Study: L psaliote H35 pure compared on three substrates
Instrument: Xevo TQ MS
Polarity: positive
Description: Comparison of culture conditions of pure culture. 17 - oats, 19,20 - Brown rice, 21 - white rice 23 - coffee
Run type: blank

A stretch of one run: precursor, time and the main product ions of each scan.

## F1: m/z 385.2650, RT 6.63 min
mz Abund
371.164 202
369.323 228
368.335 228
345.205 278
303.127 291
278.251 164
266.164 164
261.105 164
257.098 215
237.184 556
213.176 999
163.045 329
97.065 367
71.937 341

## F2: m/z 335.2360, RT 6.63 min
mz Abund
319.233 221
318.132 83
306.087 155
301.296 107
296.161 101
296.113 101
295.283 119
281.045 125
265.196 256
264.167 95
252.186 584
251.185 999
251.166 304
251.141 173
249.163 304
247.178 107
237.172 107
235.136 155
224.141 77
223.151 75
223.137 111
221.141 244
215.881 119
211.143 149
211.064 107
209.128 107
202.126 119
200.162 76
199.034 95
196.122 203
195.108 209
175.073 77
157.095 304

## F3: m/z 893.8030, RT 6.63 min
mz Abund
714.494 267
709.456 118
704.526 109
631.520 175
615.468 999
615.445 650
611.478 118
611.439 109
579.461 226
557.330 114
539.462 197
524.380 114
518.216 118
499.405 188
393.309 210
377.195 114
341.092 118
338.240 210
337.238 626
330.030 254
320.117 118
303.245 109
261.217 123
202.168 158
191.072 131
175.152 105
160.076 144
81.075 100

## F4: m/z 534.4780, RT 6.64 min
mz Abund
534.484 72
516.471 99
495.408 73
492.425 65
282.296 95
280.264 157
263.256 128
262.253 999
254.165 42
250.255 99
154.127 49
147.117 45
105.136 56

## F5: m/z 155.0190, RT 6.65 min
mz Abund
153.074 602
153.060 501
152.057 174
142.079 999
141.071 451
141.060 110
130.072 128
129.069 582
128.062 52
127.052 49
117.068 48
116.045 46
115.052 395
114.045 42
102.951 40

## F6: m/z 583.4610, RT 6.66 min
mz Abund
566.427 878
565.426 848
564.536 400
536.401 176
533.418 227
533.400 585
527.380 205
505.402 198
471.310 213
471.288 433
310.193 452
309.187 771
301.210 176
295.170 672
281.152 233
278.157 340
277.161 960
249.161 799
249.124 544
244.130 176
241.161 319
235.113 288
223.145 418
221.141 279
221.128 272
221.098 168
193.105 344
181.098 235
177.091 400
166.102 317
146.071 266
145.065 484
145.057 999
133.065 510
121.066 161
105.077 168

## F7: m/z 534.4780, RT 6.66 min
mz Abund
516.469 153
516.448 47
470.488 51
281.262 46
280.265 54
263.263 72
263.253 155
262.250 999
250.253 104

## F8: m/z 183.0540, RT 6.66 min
mz Abund
181.103 43
171.121 42
170.113 165
168.090 477
167.091 74
167.075 297
166.071 42
156.087 49
155.858 86
155.084 999
154.077 121
153.070 230
145.069 42
143.938 58
143.083 101
142.983 62
142.071 67
141.977 194
141.075 148
140.989 62
118.969 44
103.959 42
102.954 60
100.956 563
98.960 86

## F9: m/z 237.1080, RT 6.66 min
mz Abund
235.106 65
225.117 102
222.136 177
221.132 180
211.149 69
210.135 61
210.101 58
209.129 116
208.122 135
207.124 57
206.110 42
200.067 59
197.932 55
195.921 84
195.125 275
195.110 290
195.086 66
194.096 51
183.119 67
181.101 999
179.087 76
179.076 52
169.186 89
166.078 51
142.074 86
141.066 46
107.085 68
94.069 68

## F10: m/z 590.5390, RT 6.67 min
mz Abund
575.503 169
551.395 243
551.302 164
531.508 290
530.513 242
530.486 333
518.306 137
488.302 127
445.314 158
389.220 190
351.307 225
350.303 290
313.263 749
311.122 132
310.301 137
277.276 148
277.229 174
277.141 243
276.275 423
276.266 999
266.248 127
264.264 132
260.248 148
259.247 423
259.238 188
231.212 132
190.022 158
167.137 274
159.078 269
149.139 127
139.042 164
135.108 248
133.104 260
110.102 137

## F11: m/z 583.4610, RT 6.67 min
mz Abund
566.424 235
566.392 228
565.426 808
564.542 364
534.406 214
533.413 379
533.391 460
527.356 316
471.302 382
327.191 223
309.184 823
301.215 203
295.172 712
283.163 142
282.275 530
281.195 170
281.155 191
278.157 224
277.162 999
264.269 151
250.167 208
249.161 443
249.129 457
244.112 159
241.152 157
239.147 184
223.269 182
222.135 165
195.080 142
194.092 313
193.099 139
189.088 203
165.087 246
160.072 179
143.087 150
91.056 141

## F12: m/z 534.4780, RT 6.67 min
mz Abund
534.473 160
516.468 47
281.266 61
280.264 200
264.265 63
263.255 166
262.254 999
250.252 123
233.232 45
221.093 45
166.113 50
145.065 64
135.116 40
69.069 40

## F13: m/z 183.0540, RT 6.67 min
mz Abund
181.101 66
169.089 123
168.092 689
167.095 88
167.084 52
157.103 208
156.095 68
155.085 999
154.078 152
153.077 73
153.066 178
145.058 92
145.033 47
143.085 41
142.063 105
141.984 316
141.071 143
140.986 78
117.032 77
100.957 646
99.961 43
98.961 101
91.058 53

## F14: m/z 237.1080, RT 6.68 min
mz Abund
235.151 53
235.134 387
226.167 92
222.130 58
222.113 64
215.947 58
212.105 103
211.094 58
209.134 311
209.123 54
208.119 256
204.088 84
200.122 95
197.133 173
196.124 113
195.931 220
195.116 999
195.086 175
194.107 131
185.142 58
183.113 284
182.107 122
181.098 826
179.099 89
179.087 79
170.104 72
169.097 347
167.081 278
155.081 164
153.066 100
143.093 264
143.080 163
141.070 134
122.934 58
121.093 56
105.073 67

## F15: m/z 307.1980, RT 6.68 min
mz Abund
293.161 209
265.200 445
253.193 202
252.193 199
251.178 999
239.182 503
237.153 310
228.179 182
227.174 371
225.159 216
223.151 742
213.165 250
211.151 436
209.131 709
208.128 229
205.087 331
200.148 175
197.130 729
195.114 304
194.109 223
193.050 425
187.144 304
184.119 296
183.118 239
183.107 281
181.101 216
179.080 216
171.120 756
169.092 270
168.096 204
159.120 378
157.103 382
157.095 155
149.114 229
147.044 324
123.115 262

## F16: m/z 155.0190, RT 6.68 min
mz Abund
153.071 813
143.082 325
142.078 999
141.071 363
131.087 97
131.072 61
130.075 42
129.081 81
129.067 169
127.048 40
117.056 67
115.055 299
114.039 97
103.061 48

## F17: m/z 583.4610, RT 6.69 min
mz Abund
570.441 265
565.636 291
565.426 779
564.420 203
535.410 215
533.381 189
528.367 237
527.358 355
506.418 237
505.406 248
471.307 655
453.314 243
403.334 310
310.185 209
301.203 249
300.293 461
296.178 334
295.169 305
283.174 215
277.169 484
277.155 990
258.196 215
252.151 231
249.160 310
249.127 931
235.149 209
234.142 243
227.107 926
221.138 587
217.099 203
181.103 406
160.084 367
159.086 290
157.099 237
145.064 999
133.060 215

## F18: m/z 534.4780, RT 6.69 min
mz Abund
534.483 44
516.480 103
495.124 42
494.388 48
316.803 91
282.277 70
280.263 140
277.163 70
264.264 43
263.261 124
263.235 47
262.253 999
250.253 129
249.129 49
233.219 49
226.083 52
165.158 43
145.063 157
119.087 54
67.050 56

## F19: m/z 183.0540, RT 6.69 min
mz Abund
169.099 119
168.093 658
167.084 322
166.065 107
165.066 86
159.123 147
157.104 266
156.094 82
155.085 999
153.075 157
145.103 60
144.981 65
143.983 136
143.083 248
142.989 54
142.080 126
141.983 245
141.072 157
139.987 42
131.052 67
129.064 77
128.065 93
118.968 54
103.958 93
102.956 68
101.956 98
100.959 991
98.962 157
86.095 91

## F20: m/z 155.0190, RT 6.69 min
mz Abund
153.069 638
152.060 136
143.085 143
142.077 999
141.072 308
129.074 184
128.062 90
115.062 69
115.051 154
108.045 44

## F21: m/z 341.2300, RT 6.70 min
mz Abund
341.234 127
329.052 512
324.305 201
323.285 149
322.174 194
312.113 201
309.078 84
302.220 96
301.073 999
300.087 142
298.123 123
298.079 117
297.079 181
297.067 195
288.137 123
285.181 149
283.264 181
271.164 102
269.084 130
267.181 104
256.097 142
248.128 104
243.130 110
237.089 97
223.146 214
195.088 130
186.106 259
182.157 188
175.093 142
171.109 117
125.961 149

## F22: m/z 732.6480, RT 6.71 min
mz Abund
718.064 63
717.491 44
693.480 43
645.503 58
644.502 76
499.383 105
498.478 51
498.379 751
497.370 77
496.368 43
481.372 54
480.367 306
478.345 45
474.403 50
474.377 403
474.346 41
473.378 72
472.360 391
471.361 108
471.343 115
470.347 999
456.369 135
454.353 159
453.338 74
452.346 137
452.327 174
236.148 357
184.077 71
144.101 60

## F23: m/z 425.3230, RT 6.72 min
mz Abund
410.300 72
409.433 79
409.420 85
407.321 85
393.311 95
386.361 148
386.341 155
385.344 999
339.295 41
324.278 46
311.272 58
302.214 95
301.199 221
295.235 267
287.202 59
273.227 43
270.179 63
269.187 58
265.158 43
259.208 45
255.205 74
251.194 43
251.181 67
251.151 45
245.144 54
241.197 44
201.130 41
187.107 63
173.101 85
148.084 46
135.119 41
131.086 186
97.066 91
95.084 61
91.052 59
83.084 95

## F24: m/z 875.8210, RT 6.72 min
mz Abund
766.635 154
733.627 150
702.556 253
655.483 154
622.470 247
613.500 274
611.455 163
602.533 176
596.476 162
595.798 146
595.477 999
577.467 175
577.447 132
537.409 141
532.414 266
521.443 446
520.397 146
519.428 150
515.418 150
451.352 116
444.344 189
441.347 171
390.262 129
389.303 146
381.303 244
355.328 120
341.289 159
337.271 129
317.247 257
313.208 116
293.229 159
283.239 116
278.213 120
267.073 154
181.107 116
175.158 635

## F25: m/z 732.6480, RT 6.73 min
mz Abund
718.082 57
703.436 123
689.493 44
645.508 41
499.402 56
499.367 41
498.410 52
498.376 418
480.365 429
478.365 50
474.376 650
472.371 247
472.352 203
472.327 40
471.368 49
471.339 54
470.345 999
454.352 180
453.332 69
452.337 231
298.140 56
296.128 49
236.150 147
184.071 96
144.104 122
134.067 51
96.090 45

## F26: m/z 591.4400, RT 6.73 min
mz Abund
584.464 999
577.211 610
574.551 542
573.381 406
551.397 542
488.309 677
487.309 881
460.291 423
459.286 542
404.142 355
378.221 355
377.320 644
363.189 677
336.215 339
335.263 508
335.214 519
335.193 565
313.282 423
298.185 339
281.262 372
281.147 661
277.212 593
276.271 700
276.140 339
261.254 339
261.219 355
260.157 406
259.246 542
238.089 881
226.083 339
210.139 644
173.104 370
145.102 352
135.048 339
93.070 322
93.057 406

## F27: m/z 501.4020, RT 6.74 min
mz Abund
501.403 553
489.338 56
486.357 58
484.409 84
483.403 258
395.376 240
395.354 70
394.363 904
379.293 40
323.332 136
305.313 42
189.076 68
181.101 62
179.082 633
164.071 268
162.082 60
162.054 366
161.087 206
161.074 229
160.075 999
159.069 110
146.053 104
137.075 162
134.063 102
132.089 50
122.064 127
108.046 68

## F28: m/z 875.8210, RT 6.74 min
mz Abund
857.700 357
847.696 240
807.518 140
735.627 176
717.413 287
696.513 246
691.572 140
655.477 152
622.475 158
620.467 158
601.505 265
598.463 164
596.479 421
595.491 569
595.467 999
595.414 266
595.049 228
579.528 152
536.368 884
523.450 129
521.430 357
521.395 135
507.390 176
498.314 146
461.342 164
457.340 433
441.387 269
425.340 375
399.772 281
379.326 650
376.252 199
375.328 164
361.263 199
273.259 199
241.182 187
177.165 187

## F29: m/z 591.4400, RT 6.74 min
mz Abund
591.441 999
577.450 290
551.359 211
551.284 238
519.455 211
488.341 700
466.254 462
459.290 475
402.289 238
363.197 383
355.101 211
336.198 224
310.315 370
309.135 225
298.185 343
293.159 462
292.247 462
280.261 238
280.246 383
276.265 330
262.274 211
262.245 607
231.114 409
211.150 198
211.122 237
203.184 409
199.159 304
196.082 528
181.096 290
173.133 238
171.079 343
165.052 581
141.066 303
131.085 396
89.056 317
70.064 304

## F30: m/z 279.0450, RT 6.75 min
mz Abund
266.209 448
264.250 293
262.222 569
261.229 276
253.172 293
252.186 896
241.156 276
234.072 259
222.146 414
206.072 219
202.045 414
201.058 269
201.045 999
199.149 241
197.132 483
196.114 362
186.131 256
185.136 310
181.107 362
173.095 362
165.067 397
158.110 397
157.059 345
145.114 414
145.101 362
142.074 653
131.091 638
130.075 345
129.059 345
97.095 239

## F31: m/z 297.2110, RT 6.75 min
mz Abund
279.175 213
257.185 124
250.165 141
242.187 133
241.193 735
239.097 148
238.066 186
231.102 177
227.174 868
226.168 132
213.176 215
213.164 999
212.159 142
201.167 292
200.158 168
199.147 133
187.155 221
186.144 275
182.080 176
171.121 381
170.100 195
165.073 461
145.106 177
130.075 168

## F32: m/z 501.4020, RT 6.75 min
mz Abund
499.362 120
483.407 185
482.419 47
395.364 363
394.368 999
366.354 58
352.372 199
352.356 136
342.375 58
341.014 62
304.991 51
222.098 98
179.079 773
164.077 320
162.056 458
161.089 193
161.076 714
160.073 716
160.033 120
146.050 630
137.071 91
136.079 58
122.060 236
111.119 61
67.057 80

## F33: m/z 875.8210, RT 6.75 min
mz Abund
707.548 158
693.638 179
693.456 207
613.467 179
610.377 179
599.422 358
596.477 220
595.463 999
577.462 179
553.444 172
547.523 386
522.438 152
522.256 344
518.415 158
514.349 165
511.470 158
473.379 165
450.375 165
444.395 193
425.373 200
394.164 234
388.289 262
370.327 289
353.321 193
337.288 259
317.253 215
283.116 165
271.174 165
269.220 158
269.179 152
257.232 289
254.202 193
227.184 220
221.152 193
159.106 165
97.102 227

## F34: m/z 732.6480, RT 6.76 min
mz Abund
719.154 75
718.389 87
713.430 81
702.472 72
693.118 66
637.576 66
573.751 135
521.406 69
499.374 246
498.388 875
498.367 335
481.363 251
480.371 194
480.358 351
474.388 648
473.375 60
473.359 104
472.361 644
471.329 153
470.349 999
456.373 123
455.376 63
454.347 254
453.343 105
452.341 103
452.315 109
452.238 63
441.240 60
403.790 81
393.224 63
298.109 123
281.124 84
261.160 63
236.146 323
186.099 78
149.101 96

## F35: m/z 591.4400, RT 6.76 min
mz Abund
577.472 248
573.565 145
573.542 359
552.460 145
548.329 282
510.268 120
503.340 171
487.309 479
476.287 205
461.293 710
439.228 214
419.251 180
415.305 137
369.358 316
362.194 163
336.213 128
335.170 210
334.160 136
327.332 214
310.150 163
309.138 128
292.111 120
291.106 462
277.215 154
277.128 257
263.259 205
262.250 999
249.131 257
236.093 163
221.098 137
217.091 120
192.076 145
183.078 197
179.083 137
167.084 111
160.082 180

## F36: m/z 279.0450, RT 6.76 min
mz Abund
267.206 85
261.232 112
261.117 91
243.227 91
232.072 139
227.178 75
225.117 85
223.151 299
221.097 75
212.882 139
211.143 102
209.132 187
208.125 80
202.047 85
201.078 166
201.047 999
200.192 134
197.132 385
193.099 85
187.136 128
184.110 128
182.105 214
173.101 69
173.048 80
171.119 96
171.036 75
163.155 251
163.116 203
162.139 123
159.110 96
153.067 262
141.065 96
123.120 166
121.103 240
107.092 111
81.069 102

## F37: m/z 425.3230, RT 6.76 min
mz Abund
408.338 104
407.325 497
397.348 164
395.306 112
393.300 268
386.342 116
385.346 842
357.255 112
341.024 116
302.206 141
301.216 999
295.237 341
272.230 321
269.196 382
269.185 205
267.167 201
256.215 188
227.146 168
225.124 164
218.201 108
213.157 181
209.136 160
203.108 196
190.166 116
187.108 361
174.103 132
173.097 281
159.109 164
147.121 176
131.089 136
129.069 152
125.126 148
123.080 104
107.084 238
83.085 108
55.055 106

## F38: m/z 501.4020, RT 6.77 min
mz Abund
501.402 266
487.120 65
483.423 54
483.393 213
483.371 67
462.383 80
394.366 203
362.262 65
353.365 149
352.356 119
337.281 122
323.328 73
318.134 96
275.082 57
239.117 76
236.159 69
187.102 54
179.079 318
165.079 100
164.071 57
162.053 54
161.108 60
161.080 683
161.068 308
160.077 999
146.087 161
132.085 107
108.040 69
83.082 65

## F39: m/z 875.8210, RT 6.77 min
mz Abund
843.578 191
842.702 261
819.288 401
791.588 231
784.667 251
669.522 211
607.478 271
602.499 411
601.517 221
595.474 999
595.421 301
578.460 241
577.444 271
575.436 211
563.346 742
541.473 251
522.435 461
522.273 261
521.441 435
521.421 377
497.256 211
439.367 301
427.358 281
419.318 211
381.273 261
377.325 411
365.288 351
327.310 191
311.266 221
249.216 431
247.245 331
247.139 291
204.185 281
201.155 512
133.100 391
120.086 221

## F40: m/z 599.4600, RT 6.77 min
mz Abund
582.422 69
581.415 262
564.415 116
563.412 252
553.434 90
549.388 118
536.421 173
535.432 124
535.404 420
343.187 81
326.184 78
325.180 311
311.164 169
307.165 165
297.186 224
294.151 90
293.157 395
279.134 251
266.161 120
265.160 999
265.130 75
265.115 80
251.147 126
247.148 167
238.127 73
227.115 94
223.145 165
223.110 182
217.110 128
205.102 95
195.125 149
193.086 316
181.105 117
175.074 414
163.067 100
161.062 107
